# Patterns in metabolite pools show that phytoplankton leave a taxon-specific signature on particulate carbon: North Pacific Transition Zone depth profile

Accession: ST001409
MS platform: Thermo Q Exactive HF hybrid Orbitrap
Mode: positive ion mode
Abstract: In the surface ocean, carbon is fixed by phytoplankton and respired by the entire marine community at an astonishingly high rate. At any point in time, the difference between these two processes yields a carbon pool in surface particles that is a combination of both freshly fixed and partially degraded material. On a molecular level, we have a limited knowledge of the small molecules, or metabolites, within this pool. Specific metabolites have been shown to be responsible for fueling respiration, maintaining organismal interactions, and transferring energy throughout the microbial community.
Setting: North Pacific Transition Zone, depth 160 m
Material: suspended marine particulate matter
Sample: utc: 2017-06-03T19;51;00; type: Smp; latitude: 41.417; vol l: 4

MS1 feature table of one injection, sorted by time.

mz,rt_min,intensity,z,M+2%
213.110,8.42,1.2e5,-,-
153.054,8.42,1.1e5,-,-
149.071,8.42,5.1e4,-,-
199.181,8.42,4.5e4,-,-
241.019,8.42,4.5e4,-,-
227.538,8.42,4.2e4,-,-
256.166,8.42,3.9e4,-,-
113.084,8.42,3.8e4,-,-
239.021,8.43,1.1e5,-,-
135.030,8.43,6.8e4,-,-
279.159,8.43,5.2e4,-,-
153.041,8.43,5.0e4,-,-
159.113,8.43,3.9e4,-,-
311.020,8.43,3.6e4,-,-
140.004,8.43,3.5e4,-,-
127.050,8.45,1.1e5,-,-
356.938,8.45,6.1e4,-,-
256.079,8.45,5.0e4,-,-
138.091,8.45,4.4e4,-,-
89.035,8.45,4.0e4,-,-
411.989,8.45,3.7e4,-,-
326.925,8.45,3.6e4,-,-
172.097,8.46,4.3e4,-,-
136.062,8.46,3.5e4,-,-
285.144,8.48,4.4e4,-,-
172.110,8.48,4.3e4,-,-
115.087,8.48,4.1e4,-,-
115.095,8.48,3.8e4,-,-
198.079,8.48,3.8e4,-,-
139.050,8.49,2.2e5,-,-
328.203,8.49,5.0e4,-,-
146.092,8.49,4.0e4,-,-
149.060,8.49,4.0e4,-,-
140.038,8.51,1.1e5,-,-
152.047,8.51,7.6e4,-,-
63.058,8.51,6.4e4,-,-
126.055,8.51,4.0e4,-,-
122.035,8.52,8.5e4,-,-
206.139,8.52,5.1e4,-,-
226.108,8.52,3.6e4,-,-
385.197,8.54,4.1e4,-,-
256.263,8.54,3.9e4,-,-
297.160,8.54,3.5e4,-,-
123.028,8.55,1.1e5,-,-
160.133,8.55,9.0e4,-,-
182.129,8.57,3.8e4,-,-
159.076,8.57,3.8e4,-,-
158.027,8.57,3.6e4,-,-
173.092,8.58,1.9e5,-,-
125.130,8.58,9.1e4,-,-
243.207,8.58,4.2e4,-,-
127.140,8.60,5.3e4,-,-
123.055,8.60,4.4e4,-,-
202.108,8.60,4.0e4,-,-
184.133,8.60,3.9e4,-,-
204.982,8.65,6.1e4,-,-
155.118,8.65,3.4e4,-,-
189.123,8.66,2.3e5,-,-
147.047,8.66,1.2e5,-,-
172.181,8.66,1.1e5,-,-
135.102,8.66,4.0e4,-,-
165.058,8.68,2.1e5,-,-
171.076,8.68,1.8e5,-,-
246.986,8.68,5.8e4,-,-
284.295,8.68,3.5e4,-,-
249.185,8.68,3.5e4,-,-
140.067,8.69,3.9e4,-,-
284.974,8.69,3.6e4,-,-
105.045,8.71,3.7e4,-,-
222.149,8.72,4.0e4,-,-
329.280,8.72,3.5e4,-,-
327.200,8.74,1.0e5,-,-
230.150,8.74,3.8e4,-,-
216.124,8.74,3.5e4,-,-
130.050,8.75,6.7e4,-,-
93.045,8.75,3.7e4,-,-
115.060,8.77,6.0e4,-,-
511.892,8.78,9.0e4,-,-
136.022,8.78,4.1e4,-,-
164.118,8.78,3.8e4,-,-
188.951,8.80,5.5e4,-,-
117.102,8.80,3.8e4,-,-
204.964,8.81,1.4e5,-,-
343.828,8.81,1.3e5,-,-
288.862,8.81,4.3e4,-,-
186.113,8.81,3.8e4,-,-
156.102,8.83,8.0e4,-,-
115.059,8.83,7.6e4,-,-
509.894,8.83,7.5e4,-,-
467.726,8.83,7.2e4,-,-
510.789,8.83,6.0e4,-,-
350.850,8.83,5.9e4,-,-
442.779,8.83,4.9e4,-,-
198.112,8.83,4.5e4,-,-
297.886,8.83,4.1e4,-,-
583.574,8.83,3.9e4,-,-
508.792,8.84,1.5e5,-,-
440.781,8.84,1.2e5,-,-
414.939,8.84,7.7e4,-,-
609.740,8.84,6.7e4,-,-
302.912,8.84,5.3e4,-,-
288.289,8.84,3.9e4,-,-
256.263,8.84,3.5e4,-,-
202.966,8.86,1.1e5,-,-
287.902,8.86,8.1e4,-,-
504.795,8.86,7.2e4,-,-
302.802,8.86,4.7e4,-,-
396.759,8.86,3.9e4,-,-
601.748,8.87,9.6e4,-,-
314.886,8.87,8.9e4,-,-
140.021,8.87,3.7e4,-,-
603.746,8.89,1.8e5,-,-
284.908,8.89,1.8e5,-,-
607.742,8.89,1.7e5,-,-
241.960,8.89,1.6e5,-,-
198.124,8.89,1.2e5,-,-
436.785,8.89,1.1e5,-,-
337.835,8.89,1.1e5,-,-
425.025,8.89,1.0e5,-,-
300.804,8.89,9.9e4,-,-
401.753,8.89,9.4e4,-,-
315.833,8.89,7.9e4,-,-
228.134,8.89,7.4e4,-,-
427.023,8.89,6.0e4,-,-
214.127,8.89,5.2e4,-,-
243.207,8.89,4.2e4,-,-
123.055,8.89,4.0e4,-,-
223.116,8.89,3.9e4,-,-
438.783,8.90,1.7e5,1,-
412.941,8.90,1.2e5,-,-
506.794,8.90,1.1e5,-,-
244.878,8.90,9.6e4,-,-
308.892,8.90,8.4e4,-,-
393.761,8.90,8.2e4,-,-
260.891,8.90,7.4e4,-,-
317.831,8.90,7.1e4,-,-
469.724,8.90,5.7e4,-,-
345.889,8.90,5.6e4,-,-
423.027,8.90,5.4e4,-,-
204.124,8.90,3.5e4,-,-
298.806,8.92,9.4e4,-,-
240.882,8.92,7.2e4,-,-
581.576,8.92,4.3e4,-,-
131.162,8.92,3.8e4,-,-
301.882,8.93,4.7e4,-,-
355.017,8.95,1.3e5,-,-
299.884,8.95,9.1e4,-,-
178.107,8.95,7.5e4,-,-
282.910,8.95,6.6e4,-,-
340.834,8.95,4.8e4,-,-
152.118,8.95,3.7e4,-,-
422.184,8.95,3.5e4,-,-
120.066,8.95,3.4e4,-,-
243.958,8.96,1.5e5,-,-
242.880,8.96,1.5e5,-,-
157.085,8.96,1.3e5,-,-
347.886,8.96,1.2e5,1,72
244.988,8.96,6.9e4,-,-
409.802,8.96,4.3e4,-,-
110.080,8.96,4.0e4,-,-
525.650,8.96,4.0e4,-,-
513.890,8.96,3.8e4,-,-
465.728,8.98,5.9e4,-,-
410.943,8.98,5.8e4,-,-
398.757,8.98,5.6e4,-,-
287.968,8.98,5.4e4,-,-
313.143,8.98,5.1e4,-,-
284.974,8.98,5.0e4,-,-
411.800,8.98,4.5e4,-,-
224.095,8.99,4.2e4,-,-
184.108,8.99,3.4e4,-,-
242.946,9.01,8.0e4,-,-
110.084,9.02,1.6e5,-,-
283.973,9.04,1.5e5,-,-
193.063,9.04,7.4e4,-,-
206.980,9.04,5.7e4,-,-
175.086,9.04,4.5e4,-,-
181.097,9.04,4.4e4,-,-
285.971,9.05,2.1e5,1,-
156.079,9.05,2.0e5,-,-
357.015,9.05,1.5e5,-,-
288.934,9.05,6.5e4,-,-
330.926,9.05,6.2e4,-,-
107.049,9.05,4.0e4,-,-
244.944,9.08,1.1e5,-,-
211.300,9.08,4.9e4,-,-
226.946,9.08,4.8e4,-,-
299.160,9.08,4.5e4,-,-
439.211,9.08,3.7e4,-,-
154.584,9.08,3.6e4,-,-
76.103,9.10,9.1e4,-,-
215.103,9.10,5.1e4,-,-
90.055,9.10,4.8e4,-,-
170.117,9.12,1.3e5,-,-
286.936,9.12,5.2e4,-,-
120.096,9.12,4.7e4,-,-
332.924,9.13,7.8e4,-,-
146.081,9.13,5.6e4,-,-
124.112,9.13,4.6e4,-,-
146.117,9.15,1.8e5,-,-
